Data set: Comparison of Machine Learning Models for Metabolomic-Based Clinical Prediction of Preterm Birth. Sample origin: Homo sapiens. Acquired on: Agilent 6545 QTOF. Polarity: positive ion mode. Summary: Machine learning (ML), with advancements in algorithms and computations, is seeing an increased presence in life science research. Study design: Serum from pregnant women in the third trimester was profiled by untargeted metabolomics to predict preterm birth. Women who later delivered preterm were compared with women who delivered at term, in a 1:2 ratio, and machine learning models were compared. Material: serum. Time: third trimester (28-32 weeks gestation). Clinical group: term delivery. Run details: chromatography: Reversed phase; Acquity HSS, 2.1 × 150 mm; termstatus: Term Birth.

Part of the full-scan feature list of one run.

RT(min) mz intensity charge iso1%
0.93 455.964 5.4e2 - -
0.93 182.058 7.9e2 - -
0.94 219.171 2.0e3 - -
0.94 247.202 9.2e2 - -
0.94 453.966 5.2e2 - -
0.94 261.012 8.8e2 - -
0.94 318.969 8.1e2 - -
0.94 398.006 5.9e2 - -
0.95 215.142 9.6e2 - -
0.95 332.167 6.9e2 - -
0.95 134.118 1.8e3 - -
0.95 340.047 1.6e3 - -
0.95 396.008 1.1e3 - -
0.95 123.116 5.7e2 - -
0.96 123.092 1.1e3 - -
0.96 215.176 9.3e2 - -
0.96 162.050 9.0e2 - -
0.96 365.300 7.9e2 - -
0.96 208.155 7.0e2 - -
0.96 143.118 6.4e2 - -
0.96 237.051 6.3e2 - -
0.97 102.092 2.4e3 - -
0.97 302.130 1.9e3 - -
0.97 136.112 1.1e3 - -
0.97 218.175 1.1e3 - -
0.97 395.302 9.2e2 - -
0.97 164.118 6.7e2 - -
0.97 138.091 6.0e2 - -
0.97 376.927 5.9e2 - -
0.97 216.160 5.8e2 - -
0.97 178.144 5.3e2 - -
0.97 164.127 5.2e2 - -
0.97 180.102 2.0e3 1 17
0.97 169.058 1.3e3 - -
0.97 191.041 1.1e3 - -
0.98 175.119 1.8e3 - -
0.98 190.144 1.3e3 - -
0.98 230.158 1.1e3 - -
0.98 320.966 6.5e2 - -
0.98 234.170 6.4e2 - -
0.98 102.128 1.8e3 - -
0.98 204.056 1.2e3 - -
0.98 224.128 7.0e2 - -
0.98 204.159 6.8e2 - -
0.98 208.095 6.0e2 - -
0.99 137.071 6.6e2 - -
0.99 227.125 2.4e3 1 16
0.99 174.014 6.6e2 - -
1.00 210.112 6.3e2 - -
1.00 138.053 1.7e3 - -
1.00 241.155 1.3e3 - -
1.00 156.139 1.3e3 - -
1.00 176.128 1.1e3 - -
1.00 133.080 1.0e3 - -
1.00 269.185 9.5e2 - -
1.00 160.097 7.8e2 - -
1.00 100.112 7.5e2 - -
1.00 186.149 7.4e2 - -
1.00 196.096 6.2e2 - -
1.00 129.066 5.4e2 - -
1.00 213.122 5.2e2 - -
1.01 172.133 2.0e3 - -
1.01 120.066 1.2e3 - -
1.01 291.105 9.8e2 - -
1.01 208.070 8.3e2 - -
1.01 320.157 5.9e2 - -
1.02 182.081 2.6e3 - -
1.02 205.048 1.5e3 - -
1.02 152.069 8.5e2 - -
1.02 289.089 6.2e2 - -
1.02 209.090 6.2e2 - -
1.02 446.175 6.1e2 - -
1.02 263.110 1.8e3 - -
1.02 188.128 1.6e3 - -
1.02 240.084 9.1e2 - -
1.02 136.076 7.8e2 - -
1.02 128.071 7.6e2 - -
1.02 158.043 7.4e2 - -
1.02 219.084 7.0e2 - -
1.02 142.048 5.9e2 - -
1.03 147.077 2.1e3 - -
1.03 169.035 1.8e3 - -
1.03 186.074 1.0e3 - -
1.03 187.109 7.1e2 - -
1.03 232.117 6.7e2 - -
1.03 217.155 5.7e2 - -
1.03 284.169 5.6e2 - -
1.03 186.088 2.9e3 - -
1.03 186.113 2.0e3 - -
1.03 148.097 1.9e3 - -
1.03 198.074 1.6e3 - -
1.03 260.113 1.4e3 - -
1.03 229.120 9.4e2 - -
1.03 202.108 8.5e2 - -
1.03 174.113 6.3e2 - -
1.04 214.072 2.5e3 - -
1.04 141.069 8.3e2 - -
1.04 184.058 6.7e2 - -
1.04 168.065 5.7e2 - -
1.04 200.124 5.1e2 - -
